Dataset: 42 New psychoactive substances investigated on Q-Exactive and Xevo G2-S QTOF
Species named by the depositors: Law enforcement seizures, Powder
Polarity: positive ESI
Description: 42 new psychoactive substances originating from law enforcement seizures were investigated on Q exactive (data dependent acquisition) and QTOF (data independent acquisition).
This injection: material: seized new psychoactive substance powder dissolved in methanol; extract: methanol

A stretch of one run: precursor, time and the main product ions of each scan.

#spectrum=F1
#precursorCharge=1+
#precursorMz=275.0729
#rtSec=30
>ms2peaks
275.0737/1000
245.0661/114
90.9778/104
215.0549/78
159.9744/58
92.1188/53
103.0405/52
141.8358/50
110.9467/48
86.0207/44

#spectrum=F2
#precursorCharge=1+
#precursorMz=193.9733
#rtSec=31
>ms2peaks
128.0194/1000
130.0168/398
129.0205/292
100.0248/259
146.0298/225
110.0090/133
105.0037/117
86.9933/101
118.0366/100
171.0403/83
113.9642/82
82.0144/81
102.0223/75
148.0293/72
169.0417/62
89.0611/62
101.0266/57
147.0331/49
112.0078/48
111.0113/44
107.0024/44
68.9834/38
153.0780/35
131.9754/33
120.0337/23
88.9914/21

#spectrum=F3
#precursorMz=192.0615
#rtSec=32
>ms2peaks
128.0194/1000
146.0298/219
129.0220/167
100.0248/155
130.0167/134
110.0090/125
105.0037/76
86.9942/76
118.0352/60
82.0143/55
151.0372/53
169.0421/53
166.9812/46
68.9830/34
147.0311/31
171.0402/26
59.0505/22
101.0267/21

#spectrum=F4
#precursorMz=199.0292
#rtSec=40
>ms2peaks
125.0028/1000
106.9924/528
158.0029/479
74.0972/440
176.0135/311
128.9510/196
97.0091/146
174.9850/113
146.9633/105
100.0762/104
135.9472/93
158.9637/69
90.9781/62
78.9983/53
83.0867/41
81.0711/31
128.0209/30
121.1028/23
114.9729/23
55.9355/23
176.9731/22

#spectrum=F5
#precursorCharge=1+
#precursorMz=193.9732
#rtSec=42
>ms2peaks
128.0194/1000
130.0185/371
129.0221/349
100.0248/251
146.0298/222
86.9933/140
110.0103/128
105.0037/121
82.0144/87
89.0612/81
148.0293/78
118.0353/74
147.0311/72
101.0269/69
102.0224/65
112.0079/55
111.0113/52
84.0119/49
68.9829/48
113.9652/45
59.0505/41
151.0372/39
88.9918/38
107.0024/37
106.0058/32
131.9757/29
120.0338/27
87.9951/25

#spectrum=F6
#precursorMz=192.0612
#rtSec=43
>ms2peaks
128.0193/1000
146.0297/220
129.0220/160
100.0248/143
110.0089/134
130.0184/120
105.0036/65
82.0144/61
86.9942/59
118.0350/49
151.0356/41
147.0309/40
68.9835/36
59.0499/33
148.0271/32
101.0269/21

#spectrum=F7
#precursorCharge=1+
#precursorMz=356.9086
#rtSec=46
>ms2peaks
90.9772/1000
220.9346/413
288.9224/332
92.1177/48
281.0045/35
232.9601/32

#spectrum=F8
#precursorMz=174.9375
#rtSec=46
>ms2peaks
173.0786/1000
125.0030/278
149.0253/179
106.9935/121
95.0871/65
97.0089/55
158.0044/55
92.9509/46
109.1022/44
70.0663/38
101.0613/37
123.9500/33
157.0579/31

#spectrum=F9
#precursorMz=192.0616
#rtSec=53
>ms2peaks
128.0194/1000
146.0299/212
129.0204/167
100.0248/148
130.0167/129
110.0089/126
59.0500/98
105.0035/66
86.9942/65
118.0353/53
82.0145/53
151.0359/43
147.0308/34
68.9830/28
169.0419/25
148.0292/21

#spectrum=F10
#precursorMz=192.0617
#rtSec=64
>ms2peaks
128.0194/1000
146.0298/196
129.0222/153
100.0259/149
130.0185/125
110.0104/116
59.0500/91
105.0037/81
86.9943/74
166.9838/59
82.0153/49
118.0351/45
147.0311/45
151.0370/30
148.0292/29
169.0421/29
68.9837/25
101.0267/24
111.0114/22

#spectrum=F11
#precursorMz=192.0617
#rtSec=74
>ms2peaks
128.0194/1000
146.0299/243
129.0222/168
100.0248/154
110.0104/131
130.0186/128
59.0500/84
86.9943/76
105.0037/64
82.0153/57
118.0367/51
151.0362/46
166.9814/39
147.0332/35
169.0424/30
148.0295/24
68.9837/24
149.0255/21

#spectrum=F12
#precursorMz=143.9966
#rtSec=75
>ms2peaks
121.9664/1000
84.9603/145
62.9299/135
79.0185/131
88.0238/122
103.9572/59
120.0239/55
59.0612/27
102.9708/26
56.9661/21
80.9413/20

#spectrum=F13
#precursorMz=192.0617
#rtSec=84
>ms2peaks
128.0194/1000
146.0298/226
129.0205/157
100.0248/149
130.0168/125
110.0103/110
59.0500/86
86.9942/77
105.0038/70
82.0152/55
147.0331/51
166.9816/49
118.0353/47
151.0358/40
68.9835/29
169.0421/24
148.0291/23
101.0268/21
111.0113/21

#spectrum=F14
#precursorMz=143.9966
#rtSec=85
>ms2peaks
121.9664/1000
79.0186/162
84.9603/153
62.9299/145
88.0238/141
103.9572/68
120.0240/67
59.0613/36
102.9717/34
70.0135/28
56.9661/24
81.0713/21

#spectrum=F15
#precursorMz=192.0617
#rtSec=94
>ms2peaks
128.0194/1000
146.0298/229
129.0221/170
100.0248/166
130.0185/120
110.0090/118
59.0500/83
105.0049/73
86.9943/66
82.0145/63
166.9815/53
118.0354/50
151.0356/40
147.0330/37
68.9830/32
148.0293/30
169.0432/22

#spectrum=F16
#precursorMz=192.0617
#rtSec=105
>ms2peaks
128.0194/1000
146.0298/230
100.0248/148
129.0221/141
130.0168/119
110.0090/98
59.0501/79
86.9942/71
105.0037/65
166.9816/56
82.0144/55
118.0350/50
151.0358/45
147.0332/36
169.0422/31
176.1095/27
68.9835/26
148.0291/24
101.0268/22

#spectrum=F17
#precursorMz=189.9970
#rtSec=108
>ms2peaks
128.0194/1000
166.9813/251
146.0298/208
164.9833/168
100.0248/122
110.0090/121
105.0038/64
149.0253/59
124.9613/48
118.0351/47
122.9617/41
86.9942/41
82.0153/40
151.0372/36
68.9837/28
59.0504/24
88.9541/24

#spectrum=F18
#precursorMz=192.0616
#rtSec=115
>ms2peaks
128.0193/1000
146.0297/224
129.0220/167
100.0248/154
130.0168/132
110.0089/112
59.0500/91
190.1226/84
105.0037/66
82.0144/58
86.9942/54
151.0361/48
147.0311/47
166.9815/45
118.0349/39
148.0289/27
68.9835/24

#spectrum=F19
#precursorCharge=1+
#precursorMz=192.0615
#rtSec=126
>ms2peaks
128.0194/1000
100.0248/200
146.0298/196
129.0222/172
110.0103/130
130.0184/109
59.0500/97
105.0037/95
86.9942/95
82.0145/65
118.0351/60
147.0329/42
68.9829/36
166.9836/34
151.0370/32
148.0294/31
102.0235/26
101.0269/23

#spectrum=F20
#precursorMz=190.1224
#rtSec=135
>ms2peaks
128.0194/1000
146.0298/219
166.9814/162
100.0248/125
110.0089/117
190.1226/113
164.9832/74
86.9942/61
105.0037/60
149.0234/58
151.0360/48
82.0145/40
124.9597/37
118.0353/32
122.9631/22
169.0423/21

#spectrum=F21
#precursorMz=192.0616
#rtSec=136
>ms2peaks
128.0195/1000
146.0299/221
100.0249/161
129.0206/148
110.0092/122
130.0185/106
59.0500/83
105.0038/72
86.9943/66
82.0146/46
118.0353/44
151.0360/42
166.9813/39
147.0313/38
68.9836/30
190.1239/23
111.0114/21
148.0293/21
169.0427/20
102.0234/20

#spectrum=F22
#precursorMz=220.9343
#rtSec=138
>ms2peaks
102.0919/1000
87.0456/424
90.9774/388
204.1408/96
157.9754/69
111.9695/57
212.7965/40
115.0767/40
84.9366/39
175.0695/38

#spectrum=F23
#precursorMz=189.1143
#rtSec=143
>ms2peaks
164.9833/1000
166.9815/805
189.1148/404
122.9617/236
174.0915/202
149.0234/177
124.9598/131
88.9540/78
153.0930/56
147.9585/53
146.9738/45
121.9673/44
165.9880/30
59.0504/30
160.1139/23
149.9562/23
62.9303/23
112.0769/22
84.9611/22

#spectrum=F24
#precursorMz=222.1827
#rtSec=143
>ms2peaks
204.1383/1000
205.1418/171
189.1148/81
105.0703/52
72.0815/28

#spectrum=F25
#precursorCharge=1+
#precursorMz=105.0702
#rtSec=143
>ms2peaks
105.0704/1000
103.1325/100
103.0553/88
79.0555/87
64.0168/52
93.0397/39

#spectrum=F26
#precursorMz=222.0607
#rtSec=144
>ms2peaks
204.1382/1000
205.1416/171
189.1148/72
105.0703/57
72.0816/22
133.0650/20

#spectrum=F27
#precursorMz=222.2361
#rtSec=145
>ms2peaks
204.1383/1000
205.1417/172
189.1148/77
105.0703/70
72.0814/29

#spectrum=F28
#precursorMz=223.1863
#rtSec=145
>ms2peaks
204.1384/1000
205.1418/196
189.1149/91
105.0702/71
72.0816/32
133.0651/25
204.1013/21

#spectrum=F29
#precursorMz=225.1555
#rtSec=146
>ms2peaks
205.1416/1000
206.1446/222
223.1522/123
190.1182/72
204.1384/46
106.0736/41
105.0705/33

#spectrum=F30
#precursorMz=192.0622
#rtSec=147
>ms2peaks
128.0194/1000
146.0298/205
129.0221/161
100.0248/141
130.0168/127
110.0090/120
59.0500/84
86.9942/71
105.0037/62
82.0144/58
151.0359/45
118.0352/44
147.0314/40
190.1210/28
166.9836/27
68.9837/26
148.0292/22

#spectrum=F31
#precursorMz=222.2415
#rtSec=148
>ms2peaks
204.1382/1000
205.1416/169
189.1148/74
105.0703/48
72.0815/24

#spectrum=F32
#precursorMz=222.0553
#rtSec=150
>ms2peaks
204.1382/1000
205.1416/158
189.1148/70
105.0702/50
204.1117/40
72.0816/29

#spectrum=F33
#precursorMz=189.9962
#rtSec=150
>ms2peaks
128.0194/1000
146.0299/204
166.9814/188
174.0914/187
164.9832/140
100.0248/132
110.0089/118
105.0037/69
86.9935/52
149.0231/52
82.0144/50
151.0361/50
160.1122/45
124.9598/41
122.9617/37
118.0349/37
146.0602/36
112.0762/35
175.0949/27
188.1072/23
146.0964/22
88.9532/22
68.9831/21

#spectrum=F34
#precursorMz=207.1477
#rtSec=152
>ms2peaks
84.9602/1000
205.1415/959
143.9967/297
125.9863/186
102.9706/159
190.1180/107
106.0735/57
162.0071/41
105.0703/36
120.9809/33
191.1210/22

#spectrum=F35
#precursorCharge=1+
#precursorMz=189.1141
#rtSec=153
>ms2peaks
189.1148/1000
164.9834/540
174.0914/493
166.9815/408
122.9616/226
149.0233/119
160.1122/112
124.9599/112
146.0604/106
112.0762/102
175.0973/72
56.0509/60
104.0635/57
121.9680/47
88.9541/43
160.0778/26
153.0925/25
98.0613/23
104.0509/19
62.9304/18
147.9582/18
132.0820/18
105.9640/18
146.0978/17
91.0557/16
165.9883/15
84.0817/13
149.9554/12

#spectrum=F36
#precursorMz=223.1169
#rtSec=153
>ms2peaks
204.1383/1000
205.1417/191
189.1149/79
105.0703/55
204.1117/28
72.0815/23
206.1473/22

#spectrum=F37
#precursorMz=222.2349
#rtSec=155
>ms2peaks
204.1383/1000
205.1417/179
189.1148/70
105.0703/54
72.0821/21
204.1014/20

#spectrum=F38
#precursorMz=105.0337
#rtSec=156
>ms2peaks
103.1321/1000
64.0171/668
79.0555/464
58.0663/415
103.0552/373

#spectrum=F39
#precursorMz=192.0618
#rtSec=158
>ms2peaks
128.0194/1000
146.0298/224
100.0248/147
129.0221/146
110.0090/138
130.0168/123
59.0499/72
86.9943/70
105.0048/63
82.0152/46
151.0359/42
118.0351/37
147.0331/32
68.9829/32
166.9836/32

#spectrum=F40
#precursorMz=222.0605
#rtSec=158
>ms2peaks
204.1384/1000
205.1418/158
189.1149/63
105.0704/47

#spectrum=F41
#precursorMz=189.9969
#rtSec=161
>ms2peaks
128.0194/1000
146.0298/239
166.9815/193
110.0090/140
100.0249/134
164.9831/131
174.0913/123
86.9933/61
82.0144/60
105.0037/52
151.0360/51
124.9597/45
122.9617/39
149.0234/39
118.0350/36
112.0760/27
146.0600/23
160.1120/22
68.9830/21

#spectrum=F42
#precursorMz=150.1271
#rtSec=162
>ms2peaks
128.0194/1000
89.0603/461
100.0249/406
150.1278/366
146.0298/271
105.0037/211
118.0352/159
86.9943/133
82.0145/117
129.0223/113
110.0105/88
134.0618/57
123.0154/55
68.9836/54
59.0506/45
101.0268/42
73.0662/38
147.0317/27

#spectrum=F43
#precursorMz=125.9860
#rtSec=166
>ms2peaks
124.0871/1000
84.9611/395
81.0713/202
124.0778/197
124.0407/73
83.0615/49
102.9711/48
82.9877/35
86.0614/31

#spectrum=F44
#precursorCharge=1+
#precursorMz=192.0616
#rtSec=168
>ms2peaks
128.0194/1000
100.0248/225
146.0298/221
129.0223/156
110.0103/123
105.0037/112
130.0186/103
86.9943/103
59.0500/96
82.0153/71
118.0366/49
151.0358/46
68.9836/43
166.9814/42
147.0330/39
148.0295/31
101.0270/24
102.0235/24
112.0079/20

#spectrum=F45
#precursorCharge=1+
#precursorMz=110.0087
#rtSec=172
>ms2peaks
108.0823/1000
67.0551/500
70.0664/307
69.0459/267

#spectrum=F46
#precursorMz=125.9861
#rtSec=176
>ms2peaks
124.0886/1000
84.9612/429
81.0713/228
124.0778/219
124.0404/79
102.9717/73
99.0817/56
83.0616/47
58.0664/43

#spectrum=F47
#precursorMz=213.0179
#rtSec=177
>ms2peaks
84.9603/1000
88.9531/760
143.9986/373
88.0762/263
147.9902/218
125.9879/187
102.9719/141
106.9645/117
129.9804/102
89.0607/37
195.1413/36
95.0867/35
162.0095/35
141.0020/32
83.0868/32
183.9424/29
56.0379/25
62.0104/22

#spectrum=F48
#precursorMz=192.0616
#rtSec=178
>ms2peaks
128.0194/1000
146.0299/239
129.0222/165
100.0259/134
110.0104/116
130.0185/115
59.0500/82
105.0036/75
86.9943/70
151.0358/54
82.0153/47
118.0366/47
166.9838/38
147.0328/30
68.9836/27
148.0291/24
101.0267/21
102.0235/21

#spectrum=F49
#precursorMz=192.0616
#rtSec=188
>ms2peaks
128.0194/1000
146.0299/206
100.0248/140
129.0222/134
110.0104/121
130.0185/121
105.0037/75
59.0500/65
86.9943/62
82.0145/53
151.0359/50
118.0354/47
166.9839/39
147.0330/28
68.9837/24
101.0269/23
148.0294/21

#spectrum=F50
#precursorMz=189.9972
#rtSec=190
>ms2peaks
128.0194/1000
146.0299/244
166.9814/185
164.9832/156
100.0248/129
110.0103/121
86.9943/59
105.0038/58
151.0359/51
124.9599/43
82.0144/40
149.0237/39
118.0352/37
122.9618/35
68.9837/27

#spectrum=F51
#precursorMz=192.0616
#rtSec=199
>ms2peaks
128.0194/1000
146.0298/232
129.0222/161
100.0248/146
110.0104/126
130.0184/121
105.0037/87
59.0500/78
86.9943/70
151.0356/56
147.0310/46
166.9816/46
82.0145/46
118.0353/44
68.9837/28
148.0291/28
